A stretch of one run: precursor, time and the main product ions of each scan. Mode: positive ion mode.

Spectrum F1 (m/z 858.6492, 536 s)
109.1013|3
111.1157|5
117.0921|8
125.1320|4
131.0717|4
133.0879|7
134.0936|5
143.0857|5
173.1186|5
177.1130|5
178.1123|3
185.1112|4
186.1212|3
200.1640|3
203.1504|5
221.1369|3
227.1257|3
264.1932|3
297.1714|3
313.2686|4
417.3245|4
554.4727|3
575.4424|4
841.6266|5
842.6462|6
855.5221|4
856.5416|6
858.6518|100

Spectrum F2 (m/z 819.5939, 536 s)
144.1022|2
156.1376|6
200.1651|100
201.1673|12
233.1910|2
277.2207|2
313.2742|4
802.5660|3
819.5930|20

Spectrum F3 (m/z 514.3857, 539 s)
123.1159|8
189.1348|6
221.2244|8
239.2364|45
240.2423|11
254.1007|8
257.2462|40
258.2465|25
264.1938|12
275.2560|22
439.3709|6
512.4183|7
514.3859|100

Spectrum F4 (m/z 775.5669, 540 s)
144.1001|6
156.1377|5
200.1650|100
201.1662|15
380.3167|2
758.5407|11
759.5461|3
775.5664|25

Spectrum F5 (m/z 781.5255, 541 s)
121.1035|4
175.1353|8
188.0492|5
200.1637|8
201.1686|5
248.1689|7
295.2087|5
307.1991|4
311.2564|4
313.2729|7
423.3422|5
603.4628|8
760.5452|6
767.5188|4
777.5712|19
778.4781|10
778.5778|9
779.4789|5
779.5196|6
781.5270|100

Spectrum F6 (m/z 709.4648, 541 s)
115.0767|4
123.0800|3
186.1495|2
187.1494|2
188.0532|6
208.1375|3
219.1591|3
226.0482|4
313.2743|3
323.0945|2
354.0919|2
366.0769|3
367.0821|2
368.0709|2
393.1722|3
407.2069|3
465.1425|2
511.1532|3
637.2575|3
638.2504|3
648.4079|3
667.4175|3
706.4523|2
706.9404|2
707.4630|3
707.5416|3
707.5952|2
709.4648|100

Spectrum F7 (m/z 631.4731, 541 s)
113.0715|5
121.1040|7
144.0681|4
160.9949|4
204.0841|11
222.0955|8
285.2222|4
554.4741|3
628.5203|4
629.4260|6
631.4742|100

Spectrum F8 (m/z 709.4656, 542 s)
138.0914|2
154.1178|1
169.1023|1
189.0541|1
205.0808|1
226.0471|1
291.1977|1
331.1832|1
407.2203|1
496.2552|1
547.4309|1
637.2527|1
667.4209|2
706.4667|1
707.4619|1
707.5727|1
709.4649|100

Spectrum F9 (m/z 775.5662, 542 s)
135.1166|2
156.1380|6
173.1168|2
200.1643|100
201.1675|7
233.1899|3
380.3141|3
758.5424|11
759.5392|5
760.5447|2
772.4786|2
772.6152|3
773.6115|4
775.5613|49

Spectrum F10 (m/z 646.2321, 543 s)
441.1829|11
483.2183|8
502.2372|7
510.1788|8
519.1954|9
520.1781|6
521.1883|7
523.1889|11
537.2048|16
539.1988|9
549.2009|15
565.1994|8
567.1916|8
569.2001|7
584.2175|16
585.2114|6
586.2210|8
593.1960|15
594.2015|10
595.1903|10
611.2062|7
612.2034|7
625.2170|31
627.2188|12
643.2333|100
643.3296|7
644.2356|76
646.2311|36

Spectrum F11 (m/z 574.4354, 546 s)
131.0863|10
164.9173|9
571.3981|11
572.4574|24
574.4365|100

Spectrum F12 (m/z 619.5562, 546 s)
100.1166|12
105.0693|20
115.0794|11
122.1004|11
135.1151|17
149.1307|49
170.1259|21
217.0878|17
239.2011|16
289.9393|21
330.2782|49
331.2816|13
331.9514|14
347.3061|21
348.3041|27
349.9613|14
351.9543|19
393.9632|17
413.9785|21
415.9704|21
455.9919|14
475.9954|26
477.9884|13
540.0079|29
558.0170|20
617.4570|56
617.5679|17
619.5527|100

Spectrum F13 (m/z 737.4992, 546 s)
107.0852|2
200.1655|4
201.1350|2
201.1659|2
205.1528|3
375.2334|3
392.2609|2
443.1952|4
549.3625|3
709.4501|2
716.5222|3
723.4844|2
733.5302|4
734.5494|6
735.4741|4
735.5485|3
737.5009|100

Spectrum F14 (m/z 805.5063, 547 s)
149.0928|4
161.1181|4
172.1051|6
175.1143|9
313.2632|7
314.2737|12
331.1858|14
411.1528|5
491.2581|4
497.3070|24
498.3082|12
549.2686|5
550.2672|8
585.4514|5
677.3861|5
803.4842|14
803.5758|8
805.5068|100

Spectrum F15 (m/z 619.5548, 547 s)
117.0684|26
131.0856|13
173.1350|14
287.9487|18
330.2794|24
331.9497|19
347.3043|35
393.9672|20
413.9760|16
455.9846|23
475.9976|19
477.9823|21
540.0071|32
558.0176|24
602.4698|19
617.4560|76
619.5519|100

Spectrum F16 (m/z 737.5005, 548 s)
109.1014|5
129.0884|7
133.0869|7
175.1054|7
190.0689|5
200.1653|10
201.1662|4
237.1613|10
313.2728|7
562.3674|5
563.3653|6
607.4035|6
665.4352|6
723.4921|6
733.5417|8
734.5360|8
735.4616|9
735.5460|10
737.5010|100

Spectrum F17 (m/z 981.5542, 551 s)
161.1301|5
163.1506|3
173.1294|3
233.1519|38
234.1576|10
241.1989|4
277.1800|10
277.2206|3
285.2228|4
333.2449|14
334.2444|6
347.0955|5
359.2583|5
360.2592|5
405.1375|7
517.2783|4
635.4611|4
636.4697|5
679.3316|16
680.3304|15
681.3428|3
705.3409|9
706.3528|3
819.4982|10
977.5978|6
978.7097|5
979.5961|4
981.5532|100

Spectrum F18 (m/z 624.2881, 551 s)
131.0722|12
145.1024|13
149.1115|13
333.9455|9
407.2512|12
415.9776|12
422.2448|9
459.2089|12
475.2133|10
477.2410|10
477.9861|9
479.0024|9
487.2224|11
503.2459|12
504.2448|15
505.2469|16
535.2651|29
539.9999|17
545.2532|22
546.2543|12
563.2763|11
573.2457|30
577.2665|16
605.2748|24
622.0306|100
622.4493|12
622.5016|12
624.2869|85

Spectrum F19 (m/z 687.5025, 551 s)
155.1213|5
156.1385|8
175.1317|6
200.1657|100
201.1649|7
206.1457|5
385.2325|5
433.2815|7
514.3245|5
521.3259|5
550.3733|5
563.3759|8
569.4729|8
670.4844|30
671.4933|13
683.5489|7
684.4553|6
685.5432|5
687.5078|80

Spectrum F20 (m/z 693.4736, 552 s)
127.0848|7
175.1301|10
233.1744|11
315.1712|13
598.3837|9
607.4011|6
676.3397|7
693.4714|100

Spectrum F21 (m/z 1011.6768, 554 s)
172.1136|5
203.1314|5
216.1410|100
217.1437|32
277.1762|7
1011.6829|19

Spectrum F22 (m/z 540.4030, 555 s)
107.0844|2
166.0683|2
264.1940|20
264.2674|5
265.2006|2
330.3034|1
360.2415|2
520.5060|2
540.4016|100

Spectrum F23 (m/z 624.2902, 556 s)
333.1617|8
343.3201|8
393.9675|13
422.2447|13
423.2492|11
449.2410|8
459.2258|7
475.2166|11
476.2262|7
477.2221|8
487.2128|8
500.2252|7
535.2633|10
536.2664|9
540.0072|8
545.2534|81
546.2592|21
547.2671|12
558.0175|11
564.2697|9
565.2678|9
573.2449|35
574.2524|13
585.4102|10
605.2767|35
606.2776|10
622.0287|100
624.2905|52

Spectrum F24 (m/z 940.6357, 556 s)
211.1242|5
233.1546|100
234.1562|11
277.1805|22
313.2806|4
546.4388|4
615.4966|7
709.4645|5
711.4818|4
937.4519|5
937.5477|4
937.6458|4
940.6325|37

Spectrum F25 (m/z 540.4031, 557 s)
95.0848|2
105.0732|1
134.1014|1
166.0683|1
264.1944|20
264.2682|1
265.1958|4
271.2577|1
398.3634|1
521.5080|1
540.4025|100

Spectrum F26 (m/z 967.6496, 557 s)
216.1419|100
217.1442|13
218.1410|5
233.1899|2
967.6486|11

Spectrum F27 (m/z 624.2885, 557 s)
233.1249|4
274.9346|7
309.9478|5
331.9517|5
373.9636|6
411.9742|4
449.2308|6
459.2122|5
475.9874|5
486.2114|7
535.2653|5
536.2596|5
539.9998|7
545.2535|22
546.2523|10
558.0178|9
564.2700|6
573.2539|5
605.2715|12
606.2814|9
609.4824|7
620.5617|6
622.0311|100
622.5156|4
624.2865|23

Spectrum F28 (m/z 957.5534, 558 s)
109.1039|4
161.1309|3
163.0590|2
173.1303|4
185.1329|2
309.2426|16
310.2440|10
311.2493|3
313.2797|2
325.2231|2
333.2484|3
347.0955|2
365.1075|3
543.2931|2
611.4752|2
612.4713|5
613.4713|3
655.3300|29
656.3362|8
657.3351|3
659.3396|2
705.3459|7
706.3516|5
795.4966|3
953.5869|2
955.4750|2
955.7737|2
957.5543|100

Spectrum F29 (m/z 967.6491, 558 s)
160.0779|5
216.1414|100
217.1433|11
218.1406|4
967.6500|12

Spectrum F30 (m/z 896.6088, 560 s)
157.0998|7
175.1336|7
217.1188|4
233.1539|100
234.1565|18
235.1553|3
244.1627|5
277.1783|30
278.1816|7
665.4386|3
894.6775|5
896.6068|40

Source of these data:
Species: Cyanobacteria
MS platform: maXis
Title: Cyanobacteria Plate 32 33 34
